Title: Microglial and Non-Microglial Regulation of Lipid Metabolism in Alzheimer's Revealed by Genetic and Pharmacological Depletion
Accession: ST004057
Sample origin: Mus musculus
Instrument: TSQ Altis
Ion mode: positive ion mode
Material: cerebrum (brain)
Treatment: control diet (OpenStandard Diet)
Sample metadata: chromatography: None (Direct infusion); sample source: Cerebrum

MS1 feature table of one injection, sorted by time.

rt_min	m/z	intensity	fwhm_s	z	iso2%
0.67	846.4	3.7e4	6	-	-
0.67	690.7	3.5e4	5	-	-
0.67	678.0	3.5e4	10	-	-
0.67	687.8	3.4e4	9	1	-
0.67	689.7	3.4e4	6	-	-
0.67	703.1	3.2e4	7	-	-
0.67	673.2	3.2e4	6	-	-
0.67	870.8	2.7e4	12	-	-
0.67	896.1	2.6e4	7	-	-
0.67	507.9	2.4e4	8	-	-
0.68	523.0	5.5e4	4	-	-
0.68	887.4	5.4e4	9	-	-
0.68	524.6	4.6e4	9	-	-
0.68	745.4	4.5e4	8	-	-
0.68	758.7	4.5e4	5	-	-
0.68	759.6	4.0e4	8	-	-
0.68	633.6	3.9e4	8	-	-
0.68	828.2	3.7e4	4	-	-
0.68	646.3	3.6e4	3	-	-
0.68	659.6	3.6e4	4	-	-
0.68	944.1	3.3e4	10	-	-
0.68	624.1	3.0e4	16	-	-
0.68	688.4	2.9e4	6	-	-
0.68	969.2	2.9e4	9	-	-
0.68	704.7	2.7e4	8	-	-
0.68	642.8	1.0e4	7	-	-
0.70	778.5	5.7e4	4	-	-
0.70	937.7	5.6e4	4	-	-
0.70	556.3	5.4e4	3	-	-
0.70	749.8	5.2e4	4	-	-
0.70	735.4	5.2e4	8	-	-
0.70	652.5	4.3e4	13	-	-
0.70	878.3	3.8e4	11	-	-
0.70	598.5	3.7e4	7	-	-
0.70	910.0	3.4e4	5	-	-
0.70	823.1	3.3e4	4	-	-
0.70	994.8	3.2e4	6	-	-
0.70	935.0	3.1e4	7	-	-
0.70	977.5	3.1e4	5	-	-
0.70	922.2	3.0e4	4	-	-
